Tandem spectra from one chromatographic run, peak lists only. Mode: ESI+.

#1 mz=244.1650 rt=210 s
Strong, >25%: 244.168, 185.083, 159.065. Weak, <25%: 242.156, 202.090, 186.065, 184.071, 176.065, 175.066, 173.081, 172.076, 170.061, 168.088, 160.073, 156.080, 103.055.

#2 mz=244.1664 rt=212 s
Strong, >25%: 244.169, 172.072, 159.069. Weak, <25%: 242.147, 186.093, 184.077, 175.059, 174.091, 173.074, 160.062, 158.056, 157.077, 147.064, 146.059.

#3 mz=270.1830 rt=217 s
Strong, >25%: 270.181, 226.071, 209.026, 207.051, 206.047, 185.079, 184.079, 179.053, 159.067. Weak, <25%: 256.051, 252.048, 240.060, 235.059, 225.053, 224.047, 199.101, 198.090, 186.056, 182.045, 180.062, 178.049, 173.091, 172.074, 168.083, 160.070, 153.044, 146.060, 145.122.

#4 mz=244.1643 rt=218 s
Strong, >25%: 242.153, 172.074, 159.067. Weak, <25%: 200.106, 198.087, 192.077, 190.077, 187.092, 186.152, 186.087, 185.086, 184.075, 176.065, 175.061, 174.053, 173.083, 162.053, 161.088, 160.067, 158.061, 147.071, 146.062.

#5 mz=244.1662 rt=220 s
Strong, >25%: 244.169, 159.068. Weak, <25%: 242.150, 200.111, 199.129, 192.060, 188.070, 186.066, 185.075, 184.076, 183.069, 175.068, 174.074, 173.078, 172.073, 168.080, 160.072, 155.078, 147.067, 131.067, 130.060, 120.046, 68.014.

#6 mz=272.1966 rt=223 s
Strong, >25%: 272.200, 270.185, 159.068. Weak, <25%: 237.048, 226.126, 203.097, 202.081, 200.104, 199.102, 198.095, 188.087, 186.082, 185.079, 184.075, 183.068, 179.063, 175.061, 173.077, 172.076, 168.063, 160.062, 158.069, 154.063, 79.052.

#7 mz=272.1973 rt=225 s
Strong, >25%: 272.200, 270.186, 185.080, 184.073, 159.066. Weak, <25%: 211.096, 207.077, 199.099, 189.076, 187.083, 186.090, 183.067, 177.038, 175.061, 174.075, 173.074, 172.075, 171.059, 167.081, 160.072, 147.118, 146.060, 133.052, 130.062, 120.035, 103.055.

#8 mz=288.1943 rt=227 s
Strong, >25%: 288.197, 286.181, 270.186, 184.071, 172.074, 162.052, 159.066. Weak, <25%: 271.186, 268.171, 257.062, 241.227, 241.142, 228.105, 226.117, 212.106, 200.134, 199.100, 198.090, 188.078, 187.067, 186.077, 185.086, 183.064, 177.072, 175.062, 173.083, 163.060, 160.078, 158.049, 156.079, 148.062, 146.064, 145.045, 130.061, 120.048, 105.032.

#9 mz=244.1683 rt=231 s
Strong, >25%: 244.169, 242.153, 184.074, 159.067. Weak, <25%: 188.071, 186.085, 185.080, 175.063, 173.084, 172.075, 169.074, 168.078, 161.071, 160.072, 158.059, 130.065.

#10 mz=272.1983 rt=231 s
Strong, >25%: 272.201, 270.184, 185.083, 184.076, 172.074, 159.066. Weak, <25%: 198.088, 188.069, 186.089, 173.081, 168.079, 144.041.

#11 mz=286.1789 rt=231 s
Strong, >25%: 286.180, 184.075, 175.060, 162.054, 159.068. Weak, <25%: 284.195, 270.180, 268.173, 254.157, 245.173, 244.166, 242.238, 242.158, 240.129, 227.200, 226.135, 210.087, 202.071, 199.092, 198.087, 197.083, 188.073, 187.056, 186.054, 185.074, 183.068, 174.056, 172.074, 171.065, 160.070, 158.060, 156.079, 154.067, 147.063, 144.079, 132.048.

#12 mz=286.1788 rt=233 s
Strong, >25%: 286.182, 198.089, 175.061, 159.066. Weak, <25%: 284.215, 251.977, 240.229, 226.116, 213.110, 212.103, 202.087, 200.072, 199.090, 195.199, 188.072, 187.057, 186.059, 184.073, 183.066, 176.069, 174.050, 172.074, 171.068, 168.080, 163.068, 162.056, 158.063, 155.062, 147.071, 146.055, 134.052, 132.079, 128.049, 117.050, 116.046, 95.082.

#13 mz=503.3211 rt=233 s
Strong, >25%: 244.167. Weak, <25%: 382.048, 261.166, 260.163, 242.149, 191.071, 159.056, 153.131.

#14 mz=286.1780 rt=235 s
Strong, >25%: 286.179, 198.090, 188.071, 175.067, 159.067. Weak, <25%: 284.203, 270.185, 269.169, 268.166, 242.149, 240.137, 212.107, 210.097, 202.088, 200.075, 186.088, 185.085, 184.075, 183.070, 180.088, 178.032, 176.066, 174.053, 173.083, 172.080, 171.068, 168.080, 162.057, 160.078, 158.058, 155.073, 146.062, 132.041, 131.058, 121.042, 119.080.

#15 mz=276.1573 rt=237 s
Strong, >25%: 276.156, 274.180, 175.061, 147.063. Weak, <25%: 273.210, 272.326, 258.157, 257.154, 230.116, 217.111, 204.061, 203.088, 202.084, 188.069, 186.089, 185.083, 179.054, 177.070, 172.070, 162.055, 160.070, 159.070, 158.077, 146.053, 133.052, 118.059.

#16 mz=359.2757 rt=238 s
Strong, >25%: 260.167. Weak, <25%: 317.105, 310.050, 294.175, 261.164, 259.151, 258.160, 187.057, 180.165, 176.073, 175.068, 159.065, 158.061, 146.053, 135.111, 73.066.

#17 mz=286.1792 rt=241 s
Strong, >25%: 286.178, 198.091, 184.075, 175.061, 159.067. Weak, <25%: 284.199, 270.186, 254.150, 240.134, 227.113, 226.112, 212.104, 209.957, 202.092, 200.073, 199.095, 188.067, 186.079, 185.079, 183.067, 182.086, 180.082, 176.065, 174.057, 173.074, 172.071, 171.087, 168.081, 162.054, 160.073, 158.058, 156.079, 155.069, 146.057, 132.046, 131.069.

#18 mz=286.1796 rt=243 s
Strong, >25%: 286.179, 198.091, 184.076, 175.062, 172.075, 159.067. Weak, <25%: 284.197, 270.185, 254.157, 240.137, 237.096, 227.210, 226.128, 214.078, 212.109, 202.090, 199.096, 196.076, 188.067, 186.064, 185.083, 183.067, 176.064, 174.059, 173.077, 171.066, 162.054, 160.073, 158.061, 147.064, 146.060, 145.051, 144.040, 131.058, 129.038, 105.031.

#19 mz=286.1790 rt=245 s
Strong, >25%: 286.177, 198.091, 186.086, 184.075, 175.061, 159.067. Weak, <25%: 284.199, 268.163, 267.154, 254.147, 240.142, 230.111, 226.121, 214.120, 212.108, 201.071, 199.094, 197.078, 196.073, 188.065, 185.080, 183.065, 176.068, 174.056, 173.079, 172.076, 171.068, 163.060, 162.053, 161.047, 160.071, 158.058, 156.079, 151.058, 146.059, 130.069.

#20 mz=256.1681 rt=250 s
Strong, >25%: 256.171, 186.056, 184.074, 175.060, 172.075, 159.066, 147.065. Weak, <25%: 239.152, 214.134, 202.082, 201.066, 200.073, 195.109, 189.076, 188.068, 185.080, 174.057, 171.070, 168.084, 162.052, 160.070, 158.056, 146.058, 144.109, 130.068, 118.066.

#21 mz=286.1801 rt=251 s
Strong, >25%: 286.179, 198.091, 184.074, 159.067. Weak, <25%: 284.193, 254.150, 240.136, 227.125, 226.121, 213.108, 212.111, 202.085, 200.072, 199.093, 197.080, 196.074, 188.072, 186.084, 185.079, 183.066, 176.068, 175.060, 174.054, 173.080, 172.074, 171.067, 170.064, 168.081, 162.052, 161.078, 160.072, 158.058, 147.065, 146.064, 144.043, 130.066.

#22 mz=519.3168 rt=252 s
Strong, >25%: 261.163, 260.161. Weak, <25%: 341.190, 293.180, 292.188, 270.194, 258.178, 242.158, 186.049, 174.090, 169.114, 155.077, 153.123.

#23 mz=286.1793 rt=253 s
Strong, >25%: 286.179, 198.089, 186.084, 184.074, 175.060, 159.065. Weak, <25%: 284.203, 270.194, 268.165, 240.139, 226.126, 213.108, 212.103, 210.089, 202.086, 200.096, 199.096, 196.075, 189.071, 188.068, 185.082, 183.064, 176.069, 174.055, 173.079, 172.078, 168.080, 162.055, 160.073, 158.061, 156.079, 155.070, 147.064, 146.054, 145.046, 144.040.

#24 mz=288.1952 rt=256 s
Strong, >25%: 288.197, 286.181, 159.067. Weak, <25%: 270.188, 268.168, 240.138, 226.122, 214.118, 212.104, 202.086, 200.106, 199.096, 198.090, 188.073, 186.084, 185.083, 184.075, 183.066, 176.066, 175.063, 174.059, 173.079, 172.076, 163.057, 162.055, 160.070, 158.059, 146.062, 145.053, 130.066.

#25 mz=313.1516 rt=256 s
Strong, >25%: 296.201, 268.260, 260.188, 245.024, 215.153, 185.066, 184.081, 175.064, 174.057, 173.082, 172.071, 171.068, 162.052, 159.061. Weak, <25%: 297.211, 282.754, 271.181, 270.180, 269.106, 263.127, 238.109, 224.112, 202.081, 200.106, 196.079, 188.070, 186.102, 158.061, 146.060, 144.034.

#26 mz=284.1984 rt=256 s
Strong, >25%: 284.202, 198.091, 184.076, 183.069, 172.076, 159.066. Weak, <25%: 268.170, 240.137, 226.122, 216.126, 212.107, 202.086, 200.108, 199.096, 196.076, 189.081, 188.070, 186.059, 185.080, 175.063, 174.054, 173.087, 163.061, 162.055, 160.073, 158.056, 156.081, 146.056, 118.066.

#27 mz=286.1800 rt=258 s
Strong, >25%: 286.181, 198.089, 186.088, 184.075, 175.062, 172.076, 162.055, 159.068, 158.061. Weak, <25%: 284.200, 270.195, 268.171, 240.136, 226.121, 212.106, 202.091, 199.097, 188.068, 185.079, 183.067, 176.072, 174.054, 173.082, 171.069, 160.075, 157.083, 156.079, 147.067, 146.059, 144.043, 130.066.

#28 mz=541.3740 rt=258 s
Strong, >25%: 272.200, 270.185. Weak, <25%: 286.181, 273.206, 271.185, 268.164, 185.081.

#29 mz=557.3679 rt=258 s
Strong, >25%: 288.194, 286.183, 272.198, 271.190, 270.185. Weak, <25%: 557.373, 543.718, 543.153, 480.271, 395.192, 339.298, 296.201, 287.185, 286.045, 284.194, 274.212, 273.213, 239.163, 216.098, 184.070.

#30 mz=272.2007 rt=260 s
Strong, >25%: 272.202, 270.186, 184.075, 159.068. Weak, <25%: 198.090, 186.088, 185.082, 173.081, 172.076, 168.080, 160.071, 158.060.

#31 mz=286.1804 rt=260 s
Strong, >25%: 286.181, 198.091, 184.075, 159.067. Weak, <25%: 284.199, 270.182, 268.171, 254.153, 240.138, 226.123, 214.115, 212.106, 211.098, 210.091, 202.085, 199.095, 197.082, 196.077, 188.069, 186.080, 185.081, 183.067, 176.067, 175.062, 174.054, 173.080, 172.075, 170.066, 162.055, 160.073, 158.059, 156.079, 146.059, 145.053, 132.045, 130.068.

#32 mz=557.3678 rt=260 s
Strong, >25%: 286.180, 272.202, 270.185. Weak, <25%: 288.192, 287.185, 273.203, 271.185, 186.091.

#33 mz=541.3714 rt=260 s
Strong, >25%: 272.199, 270.185. Weak, <25%: 440.279, 286.182, 273.204, 271.187, 186.073, 159.072.

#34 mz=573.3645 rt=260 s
Strong, >25%: 288.196, 287.185, 286.181.

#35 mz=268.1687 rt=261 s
Strong, >25%: 185.083, 184.076, 159.067. Weak, <25%: 198.090, 186.090, 183.070, 173.083, 172.074, 168.080, 160.073, 158.060.

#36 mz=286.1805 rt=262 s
Strong, >25%: 286.179, 198.090, 186.084, 184.075, 175.061, 172.075, 159.067. Weak, <25%: 284.201, 270.186, 268.171, 240.135, 226.124, 212.105, 202.085, 200.106, 199.095, 188.071, 185.083, 183.067, 176.069, 174.055, 173.079, 170.062, 162.054, 160.071, 158.059, 156.077, 147.069, 146.059, 144.046, 130.065.

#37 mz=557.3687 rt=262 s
Strong, >25%: 288.194, 272.200, 270.186. Weak, <25%: 386.345, 296.197, 289.198, 287.180, 286.179, 285.213, 284.211, 273.193, 271.188, 246.092, 212.106, 174.057.

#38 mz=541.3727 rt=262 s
Strong, >25%: 272.200, 270.182. Weak, <25%: 273.203, 271.189.

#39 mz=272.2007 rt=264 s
Strong, >25%: 272.202, 270.186, 184.076, 159.068. Weak, <25%: 198.091, 188.068, 186.087, 185.082, 175.062, 173.080, 172.076, 168.079, 160.071, 158.060.

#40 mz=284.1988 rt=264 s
Strong, >25%: 284.200, 202.088, 198.090, 186.057, 185.082, 184.073, 175.061, 172.072, 159.066. Weak, <25%: 282.185, 268.176, 258.135, 256.173, 254.258, 240.139, 236.841, 226.124, 212.103, 200.080, 199.069, 189.074, 188.076, 187.054, 183.068, 180.074, 176.076, 174.056, 173.077, 170.068, 162.055, 158.060, 147.067, 146.058, 145.060, 133.051, 69.069.

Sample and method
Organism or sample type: Pseudomonas aeruginosa
Instrument: microTOF LC
Study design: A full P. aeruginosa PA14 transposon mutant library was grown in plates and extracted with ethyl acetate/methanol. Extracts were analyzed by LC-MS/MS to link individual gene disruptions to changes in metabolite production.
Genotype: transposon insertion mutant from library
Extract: ethyl acetate/methanol
Strain: PA14
Dataset: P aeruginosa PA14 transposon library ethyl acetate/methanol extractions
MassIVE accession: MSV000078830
